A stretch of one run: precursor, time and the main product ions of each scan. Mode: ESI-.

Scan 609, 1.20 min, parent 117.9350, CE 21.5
| Peak | Product m/z | Relative intensity |
| ----- | ----- | ----- |
| 1 | 99.9243 | 100 |
| 2 | 100.9245 | 19 |
| 3 | 101.9225 | 8 |
| 4 | 81.0727 | 3 |

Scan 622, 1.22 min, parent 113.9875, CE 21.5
| Peak | Product m/z | Relative intensity |
| ----- | ----- | ----- |
| 1 | 68.9942 | 100 |
| 2 | 69.9976 | 80 |
| 3 | 97.9298 | 24 |
| 4 | 113.9874 | 13 |

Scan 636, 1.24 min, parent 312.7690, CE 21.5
| Peak | Product m/z | Relative intensity |
| ----- | ----- | ----- |
| 1 | 163.8392 | 100 |
| 2 | 171.1014 | 10 |
| 3 | 172.1053 | 10 |
| 4 | 173.8680 | 7 |
| 5 | 294.2153 | 6 |
| 6 | 268.7788 | 5 |
| 7 | 91.0203 | 3 |
| 8 | 256.7788 | 3 |
| 9 | 129.8774 | 3 |
| 10 | 312.7697 | 3 |

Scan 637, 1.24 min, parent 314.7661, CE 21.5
| Peak | Product m/z | Relative intensity |
| ----- | ----- | ----- |
| 1 | 165.8362 | 100 |
| 2 | 175.8646 | 5 |
| 3 | 270.7763 | 4 |

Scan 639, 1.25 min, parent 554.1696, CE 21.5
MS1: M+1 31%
| Peak | Product m/z | Relative intensity |
| ----- | ----- | ----- |
| 1 | 158.9744 | 100 |
| 2 | 115.9194 | 31 |
| 3 | 100.9322 | 11 |
| 4 | 171.2140 | 2 |

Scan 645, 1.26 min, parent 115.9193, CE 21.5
| Peak | Product m/z | Relative intensity |
| ----- | ----- | ----- |
| 1 | 115.9193 | 100 |
| 2 | 99.9242 | 10 |

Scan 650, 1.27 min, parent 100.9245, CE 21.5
| Peak | Product m/z | Relative intensity |
| ----- | ----- | ----- |
| 1 | 100.9321 | 100 |
| 2 | 100.9245 | 78 |
| 3 | 99.9243 | 47 |
| 4 | 100.9022 | 1 |
| 5 | 100.8946 | 1 |
| 6 | 100.9659 | 1 |
| 7 | 100.9590 | 1 |

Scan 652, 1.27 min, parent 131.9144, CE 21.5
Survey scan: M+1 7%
| Peak | Product m/z | Relative intensity |
| ----- | ----- | ----- |
| 1 | 115.9193 | 100 |
| 2 | 99.9243 | 24 |
| 3 | 100.9321 | 5 |

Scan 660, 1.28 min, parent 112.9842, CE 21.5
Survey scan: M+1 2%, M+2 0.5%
| Peak | Product m/z | Relative intensity |
| ----- | ----- | ----- |
| 1 | 68.9942 | 100 |
| 2 | 112.9841 | 10 |

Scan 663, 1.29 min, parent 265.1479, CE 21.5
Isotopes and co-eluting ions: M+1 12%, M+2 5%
| Peak | Product m/z | Relative intensity |
| ----- | ----- | ----- |
| 1 | 265.1477 | 100 |
| 2 | 96.9584 | 1 |

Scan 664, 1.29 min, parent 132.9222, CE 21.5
| Peak | Product m/z | Relative intensity |
| ----- | ----- | ----- |
| 1 | 115.9193 | 100 |
| 2 | 132.9221 | 21 |
| 3 | 100.9321 | 7 |
| 4 | 116.9196 | 5 |

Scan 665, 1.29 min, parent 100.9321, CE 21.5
| Peak | Product m/z | Relative intensity |
| ----- | ----- | ----- |
| 1 | 100.9321 | 100 |
| 2 | 100.9245 | 80 |
| 3 | 99.9243 | 46 |
| 4 | 100.9030 | 1 |
| 5 | 100.8904 | 1 |
| 6 | 100.8969 | 1 |

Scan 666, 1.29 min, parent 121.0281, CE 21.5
| Peak | Product m/z | Relative intensity |
| ----- | ----- | ----- |
| 1 | 121.0281 | 100 |
| 2 | 69.9662 | 7 |
| 3 | 94.0285 | 1 |
| 4 | 104.0913 | 1 |

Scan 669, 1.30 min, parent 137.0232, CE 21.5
| Peak | Product m/z | Relative intensity |
| ----- | ----- | ----- |
| 1 | 137.0232 | 100 |
| 2 | 93.0330 | 11 |
| 3 | 99.9244 | 5 |
| 4 | 93.0441 | 3 |
| 5 | 79.9570 | 3 |
| 6 | 113.8406 | 3 |

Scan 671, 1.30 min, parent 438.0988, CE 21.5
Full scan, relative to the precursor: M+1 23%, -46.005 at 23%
| Peak | Product m/z | Relative intensity |
| ----- | ----- | ----- |
| 1 | 393.1012 | 100 |
| 2 | 144.9222 | 63 |
| 3 | 115.9190 | 49 |
| 4 | 99.9243 | 18 |
| 5 | 116.9274 | 14 |
| 6 | 358.0879 | 13 |
| 7 | 100.9321 | 8 |
| 8 | 50.9888 | 7 |
| 9 | 381.8879 | 7 |
| 10 | 65.0514 | 6 |

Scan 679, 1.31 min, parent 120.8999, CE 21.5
| Peak | Product m/z | Relative intensity |
| ----- | ----- | ----- |
| 1 | 70.0080 | 100 |
| 2 | 120.8999 | 26 |
| 3 | 108.0199 | 12 |
| 4 | 53.9675 | 12 |
| 5 | 93.0336 | 11 |
| 6 | 93.0042 | 10 |
| 7 | 109.0141 | 9 |

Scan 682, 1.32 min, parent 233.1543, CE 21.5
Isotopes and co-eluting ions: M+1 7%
| Peak | Product m/z | Relative intensity |
| ----- | ----- | ----- |
| 1 | 233.1543 | 100 |
| 2 | 188.9427 | 2 |
| 3 | 83.0485 | 2 |
| 4 | 190.9481 | 2 |

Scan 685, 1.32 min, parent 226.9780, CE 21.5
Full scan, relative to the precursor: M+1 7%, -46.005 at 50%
| Peak | Product m/z | Relative intensity |
| ----- | ----- | ----- |
| 1 | 112.9842 | 100 |
| 2 | 68.9942 | 10 |
| 3 | 217.0949 | 4 |

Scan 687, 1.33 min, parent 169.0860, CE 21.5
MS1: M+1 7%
| Peak | Product m/z | Relative intensity |
| ----- | ----- | ----- |
| 1 | 125.0958 | 100 |
| 2 | 169.0857 | 38 |
| 3 | 134.8932 | 16 |
| 4 | 69.9047 | 4 |

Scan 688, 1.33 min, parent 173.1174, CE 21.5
| Peak | Product m/z | Relative intensity |
| ----- | ----- | ----- |
| 1 | 116.9271 | 100 |
| 2 | 115.9193 | 96 |
| 3 | 173.1173 | 85 |
| 4 | 99.9243 | 85 |
| 5 | 100.9321 | 26 |
| 6 | 111.0801 | 24 |
| 7 | 129.9351 | 15 |
| 8 | 129.8785 | 15 |
| 9 | 59.0123 | 14 |
| 10 | 99.0075 | 8 |

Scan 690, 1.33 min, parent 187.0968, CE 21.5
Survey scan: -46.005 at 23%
| Peak | Product m/z | Relative intensity |
| ----- | ----- | ----- |
| 1 | 187.0967 | 100 |
| 2 | 125.0957 | 40 |
| 3 | 113.9248 | 33 |
| 4 | 99.9244 | 12 |
| 5 | 98.9377 | 11 |
| 6 | 97.9297 | 7 |
| 7 | 142.9274 | 5 |
| 8 | 159.8933 | 5 |
| 9 | 143.8979 | 4 |
| 10 | 116.9274 | 4 |

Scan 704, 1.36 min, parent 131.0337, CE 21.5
| Peak | Product m/z | Relative intensity |
| ----- | ----- | ----- |
| 1 | 99.9243 | 100 |
| 2 | 113.9248 | 84 |
| 3 | 87.0436 | 19 |
| 4 | 85.0644 | 14 |

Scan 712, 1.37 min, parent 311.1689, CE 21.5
| Peak | Product m/z | Relative intensity |
| ----- | ----- | ----- |
| 1 | 311.1682 | 100 |
| 2 | 171.1017 | 46 |
| 3 | 293.2121 | 17 |
| 4 | 201.1125 | 7 |
| 5 | 139.1114 | 6 |
| 6 | 275.2011 | 5 |
| 7 | 185.1175 | 2 |
| 8 | 121.1007 | 2 |
| 9 | 232.8951 | 1 |
| 10 | 222.0264 | 1 |

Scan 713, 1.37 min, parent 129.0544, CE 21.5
| Peak | Product m/z | Relative intensity |
| ----- | ----- | ----- |
| 1 | 99.9242 | 100 |
| 2 | 129.0540 | 96 |
| 3 | 126.9466 | 44 |
| 4 | 85.0276 | 42 |
| 5 | 62.0368 | 39 |

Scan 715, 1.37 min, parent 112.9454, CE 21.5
| Peak | Product m/z | Relative intensity |
| ----- | ----- | ----- |
| 1 | 68.9942 | 100 |

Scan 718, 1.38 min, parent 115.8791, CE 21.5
| Peak | Product m/z | Relative intensity |
| ----- | ----- | ----- |
| 1 | 99.9243 | 100 |
| 2 | 70.3780 | 20 |

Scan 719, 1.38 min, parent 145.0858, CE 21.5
| Peak | Product m/z | Relative intensity |
| ----- | ----- | ----- |
| 1 | 115.9193 | 100 |
| 2 | 100.9321 | 74 |
| 3 | 116.9194 | 11 |
| 4 | 99.9243 | 8 |
| 5 | 101.9324 | 8 |
| 6 | 116.9273 | 5 |

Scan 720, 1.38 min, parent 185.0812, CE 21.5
| Peak | Product m/z | Relative intensity |
| ----- | ----- | ----- |
| 1 | 185.0813 | 100 |
| 2 | 141.0907 | 82 |
| 3 | 70.0965 | 81 |
| 4 | 70.0923 | 46 |
| 5 | 99.9243 | 22 |
| 6 | 156.8935 | 20 |
| 7 | 140.8675 | 14 |
| 8 | 87.0540 | 13 |

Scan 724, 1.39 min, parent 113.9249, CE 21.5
| Peak | Product m/z | Relative intensity |
| ----- | ----- | ----- |
| 1 | 113.9248 | 100 |
| 2 | 69.0686 | 33 |
| 3 | 68.9942 | 29 |
| 4 | 69.9976 | 26 |
| 5 | 97.9298 | 12 |
| 6 | 103.9111 | 1 |
| 7 | 60.9200 | 1 |

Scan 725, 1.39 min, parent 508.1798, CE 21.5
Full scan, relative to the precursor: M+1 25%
| Peak | Product m/z | Relative intensity |
| ----- | ----- | ----- |
| 1 | 112.9842 | 100 |
| 2 | 68.9941 | 6 |

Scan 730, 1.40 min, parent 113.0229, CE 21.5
| Peak | Product m/z | Relative intensity |
| ----- | ----- | ----- |
| 1 | 68.9942 | 100 |

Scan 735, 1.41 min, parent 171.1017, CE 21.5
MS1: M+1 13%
| Peak | Product m/z | Relative intensity |
| ----- | ----- | ----- |
| 1 | 171.1016 | 100 |
| 2 | 127.0751 | 24 |
| 3 | 115.9191 | 15 |
| 4 | 127.1116 | 9 |
| 5 | 113.9244 | 7 |
| 6 | 99.9244 | 7 |
| 7 | 114.9324 | 6 |
| 8 | 127.9560 | 6 |
| 9 | 97.9298 | 6 |
| 10 | 61.0483 | 6 |

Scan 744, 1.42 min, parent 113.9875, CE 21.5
| Peak | Product m/z | Relative intensity |
| ----- | ----- | ----- |
| 1 | 68.9874 | 100 |
| 2 | 69.9976 | 80 |
| 3 | 68.9942 | 75 |
| 4 | 97.9298 | 29 |
| 5 | 113.9875 | 17 |
| 6 | 68.9833 | 15 |

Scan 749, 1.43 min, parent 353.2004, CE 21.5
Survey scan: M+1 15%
| Peak | Product m/z | Relative intensity |
| ----- | ----- | ----- |
| 1 | 353.2003 | 100 |
| 2 | 70.0734 | 28 |
| 3 | 348.4260 | 3 |
| 4 | 52.0645 | 3 |

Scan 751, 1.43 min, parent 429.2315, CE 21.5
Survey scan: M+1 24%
| Peak | Product m/z | Relative intensity |
| ----- | ----- | ----- |
| 1 | 429.2315 | 100 |
| 2 | 71.1370 | 8 |
| 3 | 71.1417 | 7 |
| 4 | 71.1451 | 6 |
| 5 | 58.2755 | 3 |
| 6 | 152.2112 | 3 |
| 7 | 189.9629 | 3 |

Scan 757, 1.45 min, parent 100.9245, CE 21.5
| Peak | Product m/z | Relative intensity |
| ----- | ----- | ----- |
| 1 | 100.9245 | 100 |
| 2 | 83.9293 | 1 |

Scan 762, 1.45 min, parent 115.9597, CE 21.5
| Peak | Product m/z | Relative intensity |
| ----- | ----- | ----- |
| 1 | 99.9243 | 100 |
| 2 | 115.9598 | 6 |

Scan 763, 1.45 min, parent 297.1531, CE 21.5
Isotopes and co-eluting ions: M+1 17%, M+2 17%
| Peak | Product m/z | Relative intensity |
| ----- | ----- | ----- |
| 1 | 297.1527 | 100 |
| 2 | 70.9623 | 12 |
| 3 | 201.8581 | 3 |
| 4 | 151.0039 | 2 |
| 5 | 97.9930 | 2 |

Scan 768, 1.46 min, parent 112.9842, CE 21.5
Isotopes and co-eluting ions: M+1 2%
| Peak | Product m/z | Relative intensity |
| ----- | ----- | ----- |
| 1 | 68.9942 | 100 |
| 2 | 112.9842 | 11 |
| 3 | 69.9136 | 2 |

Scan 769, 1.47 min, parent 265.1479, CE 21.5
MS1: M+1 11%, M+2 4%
| Peak | Product m/z | Relative intensity |
| ----- | ----- | ----- |
| 1 | 265.1477 | 100 |
| 2 | 96.9584 | 1 |

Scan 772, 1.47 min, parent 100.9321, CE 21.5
| Peak | Product m/z | Relative intensity |
| ----- | ----- | ----- |
| 1 | 100.9321 | 100 |
| 2 | 83.9291 | 1 |

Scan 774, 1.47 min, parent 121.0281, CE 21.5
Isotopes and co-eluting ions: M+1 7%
| Peak | Product m/z | Relative intensity |
| ----- | ----- | ----- |
| 1 | 121.0281 | 100 |
| 2 | 94.0282 | 1 |

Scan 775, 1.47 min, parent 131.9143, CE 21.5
| Peak | Product m/z | Relative intensity |
| ----- | ----- | ----- |
| 1 | 115.9193 | 100 |
| 2 | 99.9243 | 27 |
| 3 | 100.9320 | 6 |

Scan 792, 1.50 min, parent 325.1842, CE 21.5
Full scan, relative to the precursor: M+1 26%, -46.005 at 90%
| Peak | Product m/z | Relative intensity |
| ----- | ----- | ----- |
| 1 | 325.1835 | 100 |
| 2 | 174.9537 | 1 |
| 3 | 284.7091 | 1 |
| 4 | 68.9153 | 1 |

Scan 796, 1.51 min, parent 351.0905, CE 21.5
| Peak | Product m/z | Relative intensity |
| ----- | ----- | ----- |
| 1 | 131.9143 | 100 |
| 2 | 99.9244 | 31 |
| 3 | 306.0510 | 8 |
| 4 | 351.0906 | 6 |
| 5 | 172.8045 | 4 |
| 6 | 243.2104 | 3 |
| 7 | 102.0242 | 3 |

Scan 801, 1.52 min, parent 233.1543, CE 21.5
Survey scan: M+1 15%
| Peak | Product m/z | Relative intensity |
| ----- | ----- | ----- |
| 1 | 233.1543 | 100 |
| 2 | 70.0093 | 5 |
| 3 | 70.0051 | 1 |
| 4 | 188.9433 | 1 |

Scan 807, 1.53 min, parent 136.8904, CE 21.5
| Peak | Product m/z | Relative intensity |
| ----- | ----- | ----- |
| 1 | 136.8904 | 100 |
| 2 | 93.0329 | 11 |
| 3 | 50.0594 | 3 |

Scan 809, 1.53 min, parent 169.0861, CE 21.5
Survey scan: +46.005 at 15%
| Peak | Product m/z | Relative intensity |
| ----- | ----- | ----- |
| 1 | 125.0959 | 100 |
| 2 | 169.0862 | 35 |
| 3 | 134.8937 | 7 |
| 4 | 71.0489 | 7 |
| 5 | 133.0589 | 6 |
| 6 | 116.0937 | 5 |

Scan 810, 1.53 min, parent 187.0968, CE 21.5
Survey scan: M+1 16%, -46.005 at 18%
| Peak | Product m/z | Relative intensity |
| ----- | ----- | ----- |
| 1 | 187.0968 | 100 |
| 2 | 125.0959 | 34 |
| 3 | 113.9249 | 29 |
| 4 | 99.9242 | 15 |
| 5 | 98.9376 | 11 |
| 6 | 97.9299 | 7 |
| 7 | 142.9276 | 7 |
| 8 | 159.8927 | 5 |
| 9 | 115.9197 | 3 |
| 10 | 125.8371 | 3 |

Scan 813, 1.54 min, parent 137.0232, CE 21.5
| Peak | Product m/z | Relative intensity |
| ----- | ----- | ----- |
| 1 | 137.0231 | 100 |
| 2 | 70.9278 | 32 |
| 3 | 93.0330 | 21 |
| 4 | 70.9306 | 9 |

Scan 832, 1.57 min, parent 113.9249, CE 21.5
| Peak | Product m/z | Relative intensity |
| ----- | ----- | ----- |
| 1 | 113.9248 | 100 |
| 2 | 68.9942 | 28 |
| 3 | 69.9976 | 23 |
| 4 | 97.9299 | 11 |
| 5 | 80.1073 | 1 |

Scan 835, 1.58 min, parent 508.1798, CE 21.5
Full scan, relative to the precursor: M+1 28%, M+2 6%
| Peak | Product m/z | Relative intensity |
| ----- | ----- | ----- |
| 1 | 112.9842 | 100 |
| 2 | 68.9942 | 8 |

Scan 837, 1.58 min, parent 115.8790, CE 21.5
| Peak | Product m/z | Relative intensity |
| ----- | ----- | ----- |
| 1 | 99.9243 | 100 |
| 2 | 115.8803 | 8 |

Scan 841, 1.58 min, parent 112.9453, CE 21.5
| Peak | Product m/z | Relative intensity |
| ----- | ----- | ----- |
| 1 | 68.9942 | 100 |

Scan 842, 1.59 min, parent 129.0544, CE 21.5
| Peak | Product m/z | Relative intensity |
| ----- | ----- | ----- |
| 1 | 70.5665 | 100 |
| 2 | 70.5707 | 68 |
| 3 | 129.0547 | 46 |
| 4 | 99.9246 | 39 |
| 5 | 59.7344 | 22 |
| 6 | 52.3340 | 21 |
| 7 | 71.5916 | 20 |

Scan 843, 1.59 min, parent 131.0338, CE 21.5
| Peak | Product m/z | Relative intensity |
| ----- | ----- | ----- |
| 1 | 113.9248 | 100 |
| 2 | 99.9243 | 81 |
| 3 | 87.0436 | 17 |
| 4 | 131.0337 | 5 |
| 5 | 51.9671 | 5 |
| 6 | 98.9373 | 4 |

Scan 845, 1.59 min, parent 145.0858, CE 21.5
| Peak | Product m/z | Relative intensity |
| ----- | ----- | ----- |
| 1 | 115.9193 | 100 |
| 2 | 100.9321 | 83 |
| 3 | 116.9192 | 10 |
| 4 | 99.9243 | 7 |
| 5 | 101.9325 | 7 |
| 6 | 69.9703 | 6 |
| 7 | 69.9658 | 5 |
| 8 | 116.9271 | 4 |

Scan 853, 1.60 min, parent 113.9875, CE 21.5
| Peak | Product m/z | Relative intensity |
| ----- | ----- | ----- |
| 1 | 68.9942 | 100 |
| 2 | 69.9975 | 73 |
| 3 | 68.9844 | 46 |
| 4 | 68.9887 | 41 |
| 5 | 97.9299 | 38 |
| 6 | 68.9911 | 17 |
| 7 | 113.9875 | 17 |
| 8 | 52.0004 | 4 |
| 9 | 84.0955 | 3 |
| 10 | 106.8532 | 3 |

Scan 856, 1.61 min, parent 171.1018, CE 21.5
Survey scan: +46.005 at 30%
| Peak | Product m/z | Relative intensity |
| ----- | ----- | ----- |
| 1 | 171.1017 | 100 |
| 2 | 127.0752 | 16 |
| 3 | 115.9196 | 8 |
| 4 | 127.1114 | 6 |
| 5 | 132.1689 | 3 |
| 6 | 99.9241 | 3 |

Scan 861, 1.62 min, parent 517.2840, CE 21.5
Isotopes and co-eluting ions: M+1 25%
| Peak | Product m/z | Relative intensity |
| ----- | ----- | ----- |
| 1 | 517.2836 | 100 |
| 2 | 70.5716 | 9 |
| 3 | 57.4771 | 5 |
| 4 | 70.5674 | 3 |
| 5 | 73.2469 | 2 |
| 6 | 134.5698 | 2 |
| 7 | 388.3185 | 2 |
| 8 | 232.7264 | 2 |
| 9 | 99.2256 | 2 |
| 10 | 160.7531 | 1 |

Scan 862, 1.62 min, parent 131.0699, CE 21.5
| Peak | Product m/z | Relative intensity |
| ----- | ----- | ----- |
| 1 | 99.9243 | 100 |
| 2 | 113.9248 | 76 |
| 3 | 131.0702 | 12 |
| 4 | 87.0438 | 8 |
| 5 | 85.0643 | 5 |
| 6 | 73.0039 | 4 |

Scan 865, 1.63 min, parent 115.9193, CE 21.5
| Peak | Product m/z | Relative intensity |
| ----- | ----- | ----- |
| 1 | 115.9193 | 100 |
| 2 | 99.9243 | 10 |
| 3 | 70.4055 | 3 |

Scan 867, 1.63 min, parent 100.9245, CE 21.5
| Peak | Product m/z | Relative intensity |
| ----- | ----- | ----- |
| 1 | 100.9245 | 100 |
| 2 | 70.9613 | 3 |

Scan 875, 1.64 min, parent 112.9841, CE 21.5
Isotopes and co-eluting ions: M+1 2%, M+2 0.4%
| Peak | Product m/z | Relative intensity |
| ----- | ----- | ----- |
| 1 | 68.9942 | 100 |
| 2 | 112.9841 | 10 |

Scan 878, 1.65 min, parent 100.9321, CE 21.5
| Peak | Product m/z | Relative intensity |
| ----- | ----- | ----- |
| 1 | 100.9321 | 100 |
| 2 | 100.9245 | 55 |
| 3 | 99.9243 | 37 |
| 4 | 100.9603 | 1 |

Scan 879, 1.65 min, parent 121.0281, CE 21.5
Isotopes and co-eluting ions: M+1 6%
| Peak | Product m/z | Relative intensity |
| ----- | ----- | ----- |
| 1 | 121.0281 | 100 |
| 2 | 97.9287 | 1 |
| 3 | 73.9082 | 1 |

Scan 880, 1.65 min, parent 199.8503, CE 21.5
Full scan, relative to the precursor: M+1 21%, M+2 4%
| Peak | Product m/z | Relative intensity |
| ----- | ----- | ----- |
| 1 | 199.8502 | 100 |
| 2 | 99.9243 | 4 |

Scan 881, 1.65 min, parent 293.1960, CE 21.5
| Peak | Product m/z | Relative intensity |
| ----- | ----- | ----- |
| 1 | 236.1049 | 100 |
| 2 | 221.1543 | 69 |
| 3 | 96.9582 | 24 |
| 4 | 275.1998 | 15 |

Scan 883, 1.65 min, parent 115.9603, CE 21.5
| Peak | Product m/z | Relative intensity |
| ----- | ----- | ----- |
| 1 | 99.9243 | 100 |
| 2 | 70.3784 | 15 |
| 3 | 115.9608 | 7 |

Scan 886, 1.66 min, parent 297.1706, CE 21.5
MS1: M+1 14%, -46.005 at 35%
| Peak | Product m/z | Relative intensity |
| ----- | ----- | ----- |
| 1 | 260.8948 | 100 |
| 2 | 295.2431 | 93 |
| 3 | 281.7934 | 90 |
| 4 | 227.9658 | 84 |
| 5 | 285.8512 | 83 |
| 6 | 62.0632 | 77 |

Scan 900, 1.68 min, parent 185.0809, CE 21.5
| Peak | Product m/z | Relative intensity |
| ----- | ----- | ----- |
| 1 | 185.0816 | 100 |
| 2 | 141.0908 | 90 |
| 3 | 156.8931 | 45 |
| 4 | 99.9244 | 31 |
| 5 | 103.8799 | 17 |

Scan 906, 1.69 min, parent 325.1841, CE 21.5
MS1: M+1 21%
| Peak | Product m/z | Relative intensity |
| ----- | ----- | ----- |
| 1 | 325.1839 | 100 |
| 2 | 108.8925 | 1 |
| 3 | 135.8791 | 1 |
| 4 | 73.0674 | 1 |
| 5 | 151.1910 | 1 |

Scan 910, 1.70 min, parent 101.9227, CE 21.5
| Peak | Product m/z | Relative intensity |
| ----- | ----- | ----- |
| 1 | 99.9243 | 100 |
| 2 | 101.9226 | 34 |

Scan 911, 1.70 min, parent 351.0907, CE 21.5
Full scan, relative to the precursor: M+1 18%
| Peak | Product m/z | Relative intensity |
| ----- | ----- | ----- |
| 1 | 131.9143 | 100 |
| 2 | 99.9243 | 39 |
| 3 | 351.0909 | 8 |
| 4 | 299.2900 | 4 |
| 5 | 89.1225 | 3 |
| 6 | 155.9349 | 3 |

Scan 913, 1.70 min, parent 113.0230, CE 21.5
| Peak | Product m/z | Relative intensity |
| ----- | ----- | ----- |
| 1 | 68.9942 | 100 |

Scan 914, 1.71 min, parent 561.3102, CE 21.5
| Peak | Product m/z | Relative intensity |
| ----- | ----- | ----- |
| 1 | 561.3100 | 100 |
| 2 | 254.0793 | 1 |
| 3 | 462.3665 | 1 |

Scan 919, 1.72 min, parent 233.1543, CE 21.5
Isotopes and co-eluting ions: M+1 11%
| Peak | Product m/z | Relative intensity |
| ----- | ----- | ----- |
| 1 | 233.1542 | 100 |
| 2 | 83.0489 | 1 |
| 3 | 143.0084 | 1 |
| 4 | 53.0182 | 1 |
| 5 | 58.9368 | 1 |

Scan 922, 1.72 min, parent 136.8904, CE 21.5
| Peak | Product m/z | Relative intensity |
| ----- | ----- | ----- |
| 1 | 136.8905 | 100 |
| 2 | 93.0331 | 10 |
| 3 | 93.0440 | 3 |
| 4 | 90.8739 | 2 |

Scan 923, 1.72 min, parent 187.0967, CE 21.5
| Peak | Product m/z | Relative intensity |
| ----- | ----- | ----- |
| 1 | 187.0967 | 100 |
| 2 | 125.0959 | 45 |
| 3 | 113.9249 | 30 |
| 4 | 99.9242 | 18 |
| 5 | 98.9377 | 12 |
| 6 | 97.9296 | 9 |
| 7 | 142.9279 | 9 |
| 8 | 159.8925 | 4 |
| 9 | 115.9189 | 3 |
| 10 | 151.9594 | 3 |

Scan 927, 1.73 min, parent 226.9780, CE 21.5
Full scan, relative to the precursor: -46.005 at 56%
| Peak | Product m/z | Relative intensity |
| ----- | ----- | ----- |
| 1 | 112.9843 | 100 |
| 2 | 68.9941 | 6 |

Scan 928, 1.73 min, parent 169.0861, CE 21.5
| Peak | Product m/z | Relative intensity |
| ----- | ----- | ----- |
| 1 | 125.0959 | 100 |
| 2 | 169.0857 | 36 |
| 3 | 134.8931 | 7 |
| 4 | 66.9514 | 5 |

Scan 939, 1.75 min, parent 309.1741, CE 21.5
| Peak | Product m/z | Relative intensity |
| ----- | ----- | ----- |
| 1 | 309.1738 | 100 |
| 2 | 291.1987 | 6 |
| 3 | 193.1216 | 5 |
| 4 | 138.9262 | 4 |
| 5 | 53.0270 | 4 |
| 6 | 247.7392 | 4 |

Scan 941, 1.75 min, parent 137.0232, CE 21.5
| Peak | Product m/z | Relative intensity |
| ----- | ----- | ----- |
| 1 | 137.0231 | 100 |
| 2 | 93.0329 | 39 |
| 3 | 70.9272 | 38 |
| 4 | 93.0444 | 17 |
| 5 | 132.9288 | 8 |
| 6 | 134.8472 | 8 |
| 7 | 53.0269 | 7 |
| 8 | 100.0906 | 7 |

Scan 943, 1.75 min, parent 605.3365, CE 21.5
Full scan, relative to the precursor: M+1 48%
| Peak | Product m/z | Relative intensity |
| ----- | ----- | ----- |
| 1 | 605.3362 | 100 |
| 2 | 472.6895 | 2 |
| 3 | 50.9892 | 2 |
| 4 | 86.0873 | 2 |

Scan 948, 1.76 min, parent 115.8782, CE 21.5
| Peak | Product m/z | Relative intensity |
| ----- | ----- | ----- |
| 1 | 99.9243 | 100 |
| 2 | 115.8772 | 5 |

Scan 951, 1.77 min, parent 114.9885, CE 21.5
| Peak | Product m/z | Relative intensity |
| ----- | ----- | ----- |
| 1 | 99.9243 | 100 |
| 2 | 97.9297 | 13 |
| 3 | 68.9942 | 10 |

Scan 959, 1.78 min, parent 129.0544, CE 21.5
| Peak | Product m/z | Relative intensity |
| ----- | ----- | ----- |
| 1 | 99.9240 | 100 |
| 2 | 129.0540 | 69 |
| 3 | 85.0279 | 39 |
| 4 | 86.9031 | 27 |
| 5 | 103.9484 | 25 |

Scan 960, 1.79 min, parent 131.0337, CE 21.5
| Peak | Product m/z | Relative intensity |
| ----- | ----- | ----- |
| 1 | 99.9243 | 100 |
| 2 | 113.9248 | 99 |
| 3 | 87.0436 | 15 |
| 4 | 85.0642 | 9 |
| 5 | 131.0338 | 8 |
| 6 | 98.9375 | 7 |
| 7 | 113.0231 | 6 |
| 8 | 74.9004 | 4 |
| 9 | 59.0123 | 4 |
| 10 | 68.0404 | 4 |

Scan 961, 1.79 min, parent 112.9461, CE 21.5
| Peak | Product m/z | Relative intensity |
| ----- | ----- | ----- |
| 1 | 68.9942 | 100 |
| 2 | 69.4869 | 3 |

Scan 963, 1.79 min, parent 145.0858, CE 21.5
| Peak | Product m/z | Relative intensity |
| ----- | ----- | ----- |
| 1 | 115.9193 | 100 |
| 2 | 100.9321 | 90 |
| 3 | 116.9194 | 11 |
| 4 | 101.9323 | 10 |
| 5 | 99.9243 | 7 |
| 6 | 116.9273 | 4 |

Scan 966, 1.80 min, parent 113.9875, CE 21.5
| Peak | Product m/z | Relative intensity |
| ----- | ----- | ----- |
| 1 | 68.9942 | 100 |
| 2 | 69.9975 | 83 |
| 3 | 97.9298 | 46 |
| 4 | 113.9877 | 24 |

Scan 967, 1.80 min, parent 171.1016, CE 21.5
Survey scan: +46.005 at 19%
| Peak | Product m/z | Relative intensity |
| ----- | ----- | ----- |
| 1 | 171.1016 | 100 |
| 2 | 127.0752 | 22 |
| 3 | 115.9192 | 9 |
| 4 | 127.1115 | 7 |
| 5 | 146.8524 | 5 |
| 6 | 114.9326 | 5 |
| 7 | 109.0647 | 4 |
| 8 | 130.9167 | 4 |

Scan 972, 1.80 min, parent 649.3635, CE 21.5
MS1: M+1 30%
| Peak | Product m/z | Relative intensity |
| ----- | ----- | ----- |
| 1 | 649.3630 | 100 |
| 2 | 99.9914 | 2 |
| 3 | 225.1265 | 2 |
| 4 | 151.8238 | 2 |

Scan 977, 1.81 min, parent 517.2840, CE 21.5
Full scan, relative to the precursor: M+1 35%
| Peak | Product m/z | Relative intensity |
| ----- | ----- | ----- |
| 1 | 517.2841 | 100 |
| 2 | 71.1414 | 7 |
| 3 | 71.1447 | 5 |
| 4 | 57.4769 | 5 |
| 5 | 71.1366 | 4 |
| 6 | 74.2275 | 3 |
| 7 | 69.0875 | 3 |
| 8 | 144.4095 | 3 |
| 9 | 74.2011 | 3 |
| 10 | 184.9352 | 2 |

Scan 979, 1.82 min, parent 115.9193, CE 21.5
| Peak | Product m/z | Relative intensity |
| ----- | ----- | ----- |
| 1 | 115.9193 | 100 |
| 2 | 99.9243 | 9 |
| 3 | 70.8772 | 1 |

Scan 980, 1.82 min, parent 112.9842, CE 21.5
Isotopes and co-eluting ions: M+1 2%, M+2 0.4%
| Peak | Product m/z | Relative intensity |
| ----- | ----- | ----- |
| 1 | 68.9942 | 100 |
| 2 | 112.9842 | 10 |

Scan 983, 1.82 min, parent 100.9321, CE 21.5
| Peak | Product m/z | Relative intensity |
| ----- | ----- | ----- |
| 1 | 100.9320 | 100 |
| 2 | 83.9292 | 1 |

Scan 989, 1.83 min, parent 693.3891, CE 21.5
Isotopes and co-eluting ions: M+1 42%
| Peak | Product m/z | Relative intensity |
| ----- | ----- | ----- |
| 1 | 693.3890 | 100 |
| 2 | 77.0450 | 5 |
| 3 | 268.1983 | 4 |
| 4 | 419.4909 | 3 |
| 5 | 62.0544 | 3 |
| 6 | 218.2416 | 3 |
| 7 | 656.5175 | 3 |
| 8 | 455.8903 | 3 |
| 9 | 278.2471 | 3 |
| 10 | 272.2542 | 3 |

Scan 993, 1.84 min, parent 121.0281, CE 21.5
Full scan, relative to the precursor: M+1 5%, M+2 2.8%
| Peak | Product m/z | Relative intensity |
| ----- | ----- | ----- |
| 1 | 121.0281 | 100 |
| 2 | 94.0285 | 2 |
| 3 | 106.1229 | 1 |

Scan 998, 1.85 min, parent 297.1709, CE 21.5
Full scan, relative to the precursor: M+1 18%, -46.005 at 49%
| Peak | Product m/z | Relative intensity |
| ----- | ----- | ----- |
| 1 | 50.9109 | 100 |

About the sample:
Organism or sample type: Solanum lycopersicum
Acquired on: Thermo Q Exactive Plus Orbitrap
Preparation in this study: Roots ground in liquid nitrogen, extracted with isopropanol/chloroform/water plus EquiSPLASH standard; C30 reversed-phase UHPLC, Q Exactive Plus, data-dependent MS/MS, positive and negative mode.
Material: roots
Treatment: control (no waterlogging)
Method: C30 reversed phase, negative mode
Extract: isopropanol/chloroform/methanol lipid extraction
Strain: Moneymaker
Project: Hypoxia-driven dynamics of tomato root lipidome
